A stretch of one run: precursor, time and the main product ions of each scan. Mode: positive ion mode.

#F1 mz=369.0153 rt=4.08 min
123.0822 (654)
125.1134 (599)
159.0713 (690)
161.1319 (563)
175.1447 (708)
209.0286 (472)
229.9319 (636)
242.0671 (472)
247.9288 (999)
266.9499 (490)
297.9881 (999)
310.9973 (490)
311.9482 (836)
328.6794 (490)
333.2351 (781)
349.0039 (490)
356.0406 (799)
358.0165 (981)

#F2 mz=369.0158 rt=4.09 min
120.9793 (760)
138.9958 (760)
179.1054 (739)
235.0245 (695)
254.9171 (630)
278.0600 (760)
309.9661 (934)
311.9539 (977)
329.9766 (999)
338.6749 (630)
338.9917 (717)
339.1205 (652)
345.2890 (695)
347.9905 (890)
349.0061 (977)
365.9535 (999)
367.2798 (869)
369.0192 (630)

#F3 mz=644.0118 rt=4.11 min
84.9631 (23)
99.0455 (25)
206.9901 (19)
256.0261 (19)
283.0310 (17)
301.1409 (17)
331.9605 (22)
339.0602 (18)
395.9945 (23)
446.9664 (27)
522.4168 (22)
602.0229 (59)
603.0171 (35)
640.9091 (28)
641.0110 (155)
641.0723 (21)
641.5072 (34)
644.0073 (999)

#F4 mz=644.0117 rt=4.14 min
222.9530 (24)
301.0567 (24)
321.9046 (34)
349.9615 (24)
371.0244 (25)
476.9774 (24)
509.2106 (24)
534.9835 (25)
537.3624 (23)
549.0001 (25)
582.0204 (52)
598.9956 (24)
602.0310 (115)
623.0325 (29)
629.0847 (29)
641.0121 (84)
641.5108 (69)
644.0090 (999)

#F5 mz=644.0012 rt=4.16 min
214.9385 (203)
224.9552 (217)
339.1255 (238)
373.7495 (189)
395.2135 (258)
416.8498 (196)
519.9919 (238)
545.1970 (189)
546.0443 (265)
565.1554 (189)
578.5716 (182)
582.0129 (343)
583.0009 (203)
602.0051 (217)
625.3710 (196)
641.0097 (999)
641.5031 (279)
641.9920 (279)

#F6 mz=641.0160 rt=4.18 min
179.0734 (744)
189.0020 (604)
237.9290 (697)
282.0839 (697)
306.1484 (651)
329.9542 (628)
331.9568 (674)
391.0958 (628)
404.7223 (999)
424.9394 (674)
447.4665 (767)
456.8050 (628)
484.0562 (744)
539.9966 (604)
553.1172 (628)
553.9635 (604)
567.6405 (651)
631.9484 (697)

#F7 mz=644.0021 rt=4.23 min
167.9429 (25)
179.0099 (24)
201.9615 (27)
203.9454 (30)
223.1623 (30)
243.9483 (25)
274.9878 (28)
356.1112 (28)
464.4352 (28)
521.0562 (27)
539.9952 (25)
550.0392 (31)
602.0330 (46)
618.9574 (29)
622.0156 (50)
641.0002 (89)
641.4940 (103)
644.0105 (999)

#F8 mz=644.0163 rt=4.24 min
145.9577 (36)
147.1010 (32)
204.9765 (36)
214.9454 (61)
224.9043 (34)
228.9165 (30)
239.0230 (31)
372.1768 (43)
387.9773 (42)
518.6050 (37)
534.8919 (30)
575.1091 (31)
602.0161 (83)
631.3736 (32)
640.9609 (41)
641.0025 (135)
641.4759 (42)
644.0105 (999)

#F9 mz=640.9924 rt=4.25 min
98.9532 (491)
125.9941 (525)
154.9420 (474)
186.9424 (541)
245.1020 (491)
278.9323 (660)
282.9203 (508)
333.9492 (931)
350.9417 (694)
431.9304 (440)
439.4630 (474)
445.3891 (491)
511.5472 (491)
546.4750 (660)
583.0172 (440)
596.3631 (525)
602.0173 (999)
622.0167 (660)

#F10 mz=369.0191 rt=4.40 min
100.9712 (599)
163.1479 (799)
217.0304 (577)
231.9649 (710)
247.9407 (999)
269.9450 (666)
284.9897 (666)
298.8497 (821)
307.9968 (644)
317.9845 (666)
330.1943 (777)
340.0012 (666)
350.0255 (599)
351.0138 (688)
355.1176 (666)
357.6659 (710)
358.0099 (599)
363.8613 (866)

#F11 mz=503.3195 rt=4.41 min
170.0984 (85)
223.0141 (72)
233.8784 (105)
248.9198 (82)
258.9615 (111)
275.1036 (88)
276.9469 (75)
308.9466 (88)
311.1541 (108)
311.9592 (75)
343.3665 (92)
377.1408 (82)
388.8788 (92)
414.9352 (88)
463.8267 (85)
466.0919 (88)
470.8975 (82)
503.3172 (999)

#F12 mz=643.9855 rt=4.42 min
86.0979 (219)
224.9724 (212)
237.0371 (205)
316.9897 (226)
399.0304 (301)
410.9662 (267)
420.9803 (192)
458.0201 (192)
472.5455 (205)
514.0915 (198)
525.1049 (198)
562.9131 (253)
567.7997 (198)
591.9951 (246)
602.0214 (281)
622.0358 (205)
633.6636 (205)
641.0093 (999)

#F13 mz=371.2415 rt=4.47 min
105.0677 (185)
170.9744 (254)
171.9473 (196)
210.9205 (225)
247.9316 (202)
267.9419 (208)
282.9015 (202)
297.9883 (202)
311.9460 (191)
319.6708 (208)
339.0043 (191)
343.0743 (208)
348.0064 (237)
349.0055 (341)
357.2985 (214)
362.9691 (202)
369.0044 (375)
371.2391 (999)

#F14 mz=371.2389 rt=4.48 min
135.0076 (111)
142.9424 (101)
208.9577 (128)
224.9612 (108)
237.1165 (108)
247.9324 (141)
295.0942 (101)
296.9416 (101)
307.9922 (148)
322.9627 (118)
329.1933 (111)
329.2458 (138)
348.7495 (252)
348.9993 (219)
353.7904 (135)
355.9441 (212)
369.2604 (172)
371.2425 (999)

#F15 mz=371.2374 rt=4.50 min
204.9762 (563)
229.9178 (527)
246.9189 (999)
247.9352 (926)
266.9662 (600)
268.9277 (563)
271.9424 (854)
273.0340 (636)
287.9926 (745)
328.9904 (799)
334.8085 (581)
338.7152 (690)
339.9404 (672)
349.0031 (763)
349.9982 (690)
358.0095 (763)
359.9897 (618)
369.0165 (763)

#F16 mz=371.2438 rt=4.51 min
138.9929 (359)
197.1374 (337)
214.9966 (359)
221.9890 (359)
229.9222 (382)
247.9307 (999)
260.1499 (382)
270.9210 (449)
285.1846 (415)
293.0514 (472)
304.8434 (337)
313.7149 (449)
328.9209 (348)
338.9998 (662)
346.1643 (337)
349.0110 (831)
352.9102 (393)
358.0074 (774)

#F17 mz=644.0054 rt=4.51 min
135.0009 (25)
177.0568 (28)
261.0300 (27)
360.9711 (44)
447.9442 (26)
449.4700 (30)
462.8446 (30)
488.9696 (28)
498.8473 (32)
531.5187 (30)
537.0026 (26)
538.0277 (48)
540.0120 (34)
599.0154 (41)
602.0133 (53)
622.0219 (33)
641.0029 (121)
644.0116 (999)

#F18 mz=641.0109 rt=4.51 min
191.9658 (415)
204.9831 (389)
241.1227 (389)
301.7972 (454)
324.0370 (337)
331.9516 (337)
365.9996 (454)
368.2591 (350)
429.9429 (389)
455.9922 (571)
483.5295 (597)
487.9361 (415)
548.0459 (337)
558.9303 (389)
581.2635 (415)
602.0173 (999)
617.0200 (454)
636.3736 (415)

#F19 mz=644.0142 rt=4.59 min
146.0312 (72)
147.0577 (68)
203.9536 (84)
219.1360 (72)
308.9545 (63)
328.3723 (91)
537.6943 (61)
543.5998 (72)
544.5314 (61)
549.2067 (61)
562.8453 (72)
584.0450 (77)
587.2672 (75)
598.9838 (68)
602.0158 (93)
637.9905 (63)
641.0025 (140)
644.0074 (999)

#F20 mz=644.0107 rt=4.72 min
99.9873 (42)
132.9734 (45)
136.9096 (45)
195.0072 (46)
290.9251 (45)
326.8325 (42)
333.9786 (37)
337.1169 (39)
376.8173 (39)
397.2579 (40)
405.0578 (42)
450.8471 (37)
506.3908 (46)
600.3289 (39)
602.0381 (79)
614.9540 (37)
641.0051 (102)
644.0072 (999)

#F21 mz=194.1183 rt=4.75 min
93.0676 (83)
105.0342 (75)
134.9947 (48)
135.0429 (179)
135.1141 (60)
136.9545 (63)
143.9288 (81)
151.0659 (78)
152.9731 (83)
153.0666 (83)
155.9798 (72)
167.0998 (78)
169.9583 (54)
174.0932 (81)
177.0282 (89)
178.0766 (81)
194.1145 (999)

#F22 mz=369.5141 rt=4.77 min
101.0600 (441)
110.0376 (411)
125.1308 (411)
150.9684 (441)
180.9771 (470)
219.1362 (411)
229.9379 (411)
247.9319 (999)
256.9959 (441)
285.1374 (514)
287.9878 (588)
337.6796 (500)
338.0058 (852)
347.0101 (558)
349.1094 (808)
355.9479 (543)
356.9916 (470)
358.0094 (632)

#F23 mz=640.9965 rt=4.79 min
133.0273 (167)
142.9982 (179)
222.9828 (145)
239.0006 (156)
247.9341 (167)
318.8774 (140)
326.1133 (151)
502.0255 (145)
539.9944 (167)
542.2084 (145)
551.9586 (145)
580.7589 (167)
584.9726 (201)
595.4947 (145)
602.0119 (999)
610.4146 (179)
637.9841 (173)
641.0009 (759)

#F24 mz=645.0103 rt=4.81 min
125.0403 (518)
195.0288 (259)
225.0251 (288)
227.0645 (240)
366.1383 (250)
383.0566 (240)
416.9182 (288)
424.4797 (240)
511.0013 (250)
527.1886 (269)
553.9343 (259)
570.5812 (240)
583.9905 (250)
608.2248 (240)
622.0366 (500)
628.9125 (317)
641.5058 (432)
645.0123 (999)

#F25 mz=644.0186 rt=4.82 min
364.9789 (30)
381.1306 (19)
386.1689 (18)
397.0083 (18)
494.0613 (23)
519.4633 (18)
533.0406 (24)
580.7357 (19)
586.5496 (21)
594.5226 (19)
595.0158 (19)
602.0177 (43)
610.9631 (23)
622.0169 (24)
639.3309 (19)
641.0007 (141)
641.4959 (41)
644.0115 (999)

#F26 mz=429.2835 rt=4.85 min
100.1090 (75)
129.0587 (104)
165.0656 (79)
170.8612 (113)
173.0015 (75)
185.0001 (85)
270.9153 (97)
275.0479 (91)
277.0169 (101)
320.8994 (75)
357.3959 (75)
371.1623 (75)
387.2321 (126)
391.0226 (210)
399.3725 (79)
400.4794 (132)
401.0231 (101)
429.2861 (999)

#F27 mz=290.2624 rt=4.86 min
75.9593 (549)
87.0439 (416)
89.0608 (400)
107.0675 (416)
133.0861 (466)
136.0856 (400)
149.0508 (383)
171.9977 (433)
209.9423 (366)
220.9210 (300)
231.0750 (483)
242.2426 (999)
243.2616 (599)
249.0274 (366)
254.0141 (566)
266.2570 (500)
271.1245 (416)
288.2521 (599)

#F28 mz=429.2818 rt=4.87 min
97.0986 (72)
116.0009 (52)
141.1312 (64)
290.1303 (68)
290.9549 (58)
343.1811 (56)
351.1387 (64)
377.0815 (68)
381.4413 (60)
383.0160 (64)
387.2213 (66)
397.0280 (66)
405.9845 (66)
407.0327 (72)
409.2587 (52)
411.4890 (54)
419.4755 (60)
429.2845 (999)

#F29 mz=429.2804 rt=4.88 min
99.0784 (73)
157.0494 (68)
198.0317 (80)
236.9689 (63)
247.0597 (61)
252.9646 (61)
252.9988 (66)
262.9030 (61)
264.9977 (68)
288.9576 (63)
347.9353 (58)
353.1429 (61)
382.0132 (61)
386.0269 (68)
404.9962 (80)
409.0593 (124)
409.4685 (73)
429.2856 (999)

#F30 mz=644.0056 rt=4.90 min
109.0987 (51)
135.0661 (56)
156.9412 (58)
157.1020 (56)
198.0304 (69)
211.0343 (49)
249.0221 (56)
397.0874 (53)
400.0784 (60)
435.4120 (54)
537.3773 (90)
552.9838 (77)
571.7754 (79)
580.9932 (53)
625.2973 (58)
640.9146 (53)
641.0097 (150)
644.0080 (999)

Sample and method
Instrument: impact
Sample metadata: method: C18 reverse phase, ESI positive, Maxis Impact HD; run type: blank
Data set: Malawi Legume Study
